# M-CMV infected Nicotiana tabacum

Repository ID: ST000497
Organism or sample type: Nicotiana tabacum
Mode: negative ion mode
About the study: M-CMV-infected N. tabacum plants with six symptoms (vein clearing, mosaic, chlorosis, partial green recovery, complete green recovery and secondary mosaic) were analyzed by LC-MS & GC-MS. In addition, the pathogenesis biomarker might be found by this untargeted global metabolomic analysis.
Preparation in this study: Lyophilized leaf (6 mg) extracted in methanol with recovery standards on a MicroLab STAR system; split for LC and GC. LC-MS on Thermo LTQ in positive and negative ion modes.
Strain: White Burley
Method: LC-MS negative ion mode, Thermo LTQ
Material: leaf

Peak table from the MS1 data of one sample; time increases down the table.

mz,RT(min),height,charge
170.1,0.71,3.3e3,-
243.1,0.71,3.3e3,-
321.1,0.71,2.9e3,-
304.1,0.71,2.3e3,-
194.2,0.71,1.9e3,-
490.9,0.71,1.5e3,-
463.9,0.71,1.3e3,-
519.0,0.71,1.1e3,-
609.0,0.71,9.5e2,-
207.2,0.72,3.3e3,-
420.0,0.72,1.7e3,-
402.1,0.72,1.4e3,-
421.9,0.72,1.4e3,-
274.0,0.72,1.2e3,-
593.1,0.72,1.1e3,-
352.0,0.72,1.0e3,-
544.9,0.72,1.0e3,-
669.0,0.72,6.0e2,-
338.9,0.72,1.9e3,-
237.0,0.72,1.8e3,-
485.9,0.72,1.5e3,-
460.1,0.72,1.2e3,-
622.4,0.72,8.7e2,-
641.2,0.72,7.7e2,-
574.0,0.72,7.0e2,-
294.0,0.72,6.8e2,-
714.9,0.72,6.2e2,-
283.2,0.73,5.2e3,-
212.1,0.73,2.6e3,-
398.7,0.73,2.5e3,-
153.1,0.73,2.2e3,-
353.1,0.73,1.9e3,-
172.2,0.73,1.8e3,-
310.0,0.73,1.0e3,-
617.1,0.73,9.9e2,-
640.0,0.73,9.6e2,-
541.1,0.73,9.6e2,-
751.1,0.73,9.2e2,-
549.7,0.73,8.3e2,-
562.9,0.73,8.2e2,-
523.1,0.73,7.8e2,-
354.1,0.74,5.3e3,-
120.0,0.74,3.1e3,-
290.1,0.74,2.4e3,-
241.0,0.74,2.4e3,-
297.0,0.74,2.3e3,-
338.1,0.74,2.0e3,-
190.1,0.74,1.9e3,-
313.0,0.74,1.7e3,-
139.1,0.74,1.6e3,-
258.3,0.74,1.4e3,-
295.0,0.74,1.3e3,-
574.5,0.74,1.2e3,-
340.0,0.74,1.2e3,-
513.0,0.74,8.8e2,-
677.9,0.74,8.5e2,-
196.0,0.74,8.4e2,-
459.2,0.74,8.0e2,-
521.9,0.74,7.8e2,-
662.1,0.74,7.8e2,-
177.1,0.75,4.0e3,-
256.9,0.75,3.4e3,1
536.9,0.75,2.6e3,1
553.0,0.75,2.5e3,-
240.0,0.75,2.5e3,-
296.3,0.75,2.3e3,-
498.9,0.75,1.9e3,-
536.1,0.75,1.4e3,-
156.1,0.75,9.8e2,-
598.2,0.75,7.8e2,-
619.0,0.75,5.6e2,-
461.1,0.76,5.2e3,1
298.9,0.76,4.2e3,-
291.1,0.76,3.8e3,-
478.2,0.76,2.8e3,-
492.9,0.76,2.6e3,1
323.0,0.76,2.0e3,-
516.2,0.76,1.3e3,-
574.9,0.76,1.3e3,-
483.1,0.76,1.2e3,-
638.8,0.76,1.0e3,-
350.0,0.76,6.4e2,-
699.0,0.76,5.0e2,-
334.9,0.77,4.3e3,-
275.0,0.77,4.2e3,-
316.1,0.77,2.8e3,-
200.3,0.77,2.1e3,-
391.1,0.77,1.8e3,-
307.4,0.77,1.5e3,-
440.2,0.77,8.8e2,-
717.9,0.77,5.6e2,-
159.1,0.77,4.0e3,-
492.2,0.77,1.3e3,-
500.1,0.77,7.3e2,-
328.1,0.77,6.7e2,-
532.1,0.77,5.5e2,-
203.0,0.78,4.0e3,-
144.2,0.78,3.8e3,-
134.1,0.78,3.0e3,-
220.0,0.78,2.8e3,-
236.1,0.78,1.7e3,-
346.9,0.78,1.4e3,-
514.0,0.78,5.6e2,-
284.1,0.79,5.2e3,-
306.0,0.79,1.0e3,-
238.2,0.79,5.2e2,-
256.4,0.80,3.8e3,-
362.1,0.80,2.6e3,-
86.3,0.80,2.0e3,-
383.0,0.80,1.0e3,-
358.0,0.80,9.6e2,-
205.0,0.81,3.0e3,-
274.1,0.81,8.4e2,-
384.2,0.81,7.7e2,-
372.3,0.81,5.9e2,-
443.4,0.81,5.9e2,-
465.0,0.81,5.8e2,-
603.1,0.81,5.4e2,-
379.1,0.81,3.9e3,-
503.1,0.81,2.2e3,1
418.1,0.81,9.3e2,-
526.3,0.81,7.5e2,-
547.2,0.81,6.9e2,-
527.5,0.81,6.8e2,-
501.8,0.81,6.4e2,-
510.3,0.81,5.5e2,-
589.1,0.81,5.2e2,-
743.2,0.82,4.1e3,1
478.8,0.82,3.7e3,1
418.9,0.82,3.4e3,-
440.9,0.82,3.4e3,1
377.2,0.82,3.2e3,-
462.9,0.82,2.7e3,-
759.2,0.82,2.4e3,1
745.2,0.82,2.3e3,-
409.1,0.82,2.1e3,-
767.0,0.82,1.3e3,1
481.0,0.82,1.2e3,-
500.8,0.82,1.1e3,-
781.1,0.82,1.1e3,-
528.0,0.82,1.0e3,-
729.2,0.82,9.8e2,1
544.0,0.82,9.2e2,-
566.1,0.82,8.5e2,-
447.0,0.82,8.0e2,-
765.0,0.82,8.0e2,-
588.2,0.82,6.1e2,-
789.0,0.82,6.1e2,-
466.1,0.82,5.5e2,-
282.1,0.82,5.2e2,-
422.2,0.83,4.7e3,-
379.2,0.83,4.2e3,-
420.9,0.83,3.3e3,-
727.3,0.83,1.9e3,1
436.9,0.83,1.8e3,-
420.1,0.83,1.8e3,-
477.0,0.83,1.6e3,-
462.3,0.83,1.1e3,-
495.2,0.83,8.5e2,-
479.8,0.83,7.5e2,-
403.1,0.83,7.1e2,-
541.0,0.83,6.5e2,-
883.0,0.83,6.0e2,-
550.1,0.83,5.9e2,-
587.5,0.83,5.4e2,-
130.1,0.84,3.2e3,-
234.1,0.84,1.9e3,-
106.0,0.85,2.4e3,-
440.3,0.85,1.2e3,-
300.6,0.85,8.8e2,-
501.1,0.85,7.5e2,-
252.2,0.85,5.7e2,-
572.4,0.85,5.3e2,-
257.1,0.85,9.6e2,-
665.2,0.87,1.6e3,1
334.0,0.87,5.1e2,-
311.0,0.88,4.3e3,-
204.1,0.88,2.1e3,-
333.0,0.88,1.0e3,-
142.1,0.88,8.2e2,-
258.2,0.88,7.0e2,-
356.9,0.88,6.6e2,-
349.0,0.88,5.6e2,-
309.2,0.89,1.9e3,-
310.3,0.89,9.2e2,-
326.0,0.89,8.8e2,-
288.1,0.89,6.2e2,-
221.0,0.90,2.4e3,-
236.9,0.90,1.8e3,-
417.1,0.90,1.1e3,-
264.9,0.90,4.3e3,-
303.9,0.90,3.6e3,1
260.1,0.90,3.0e3,-
215.0,0.90,2.6e3,-
176.1,0.90,1.2e3,-
156.3,0.91,9.5e2,-
525.1,0.93,1.1e3,1
541.2,0.93,8.4e2,1
549.2,0.93,7.8e2,-
293.0,0.93,5.4e2,-
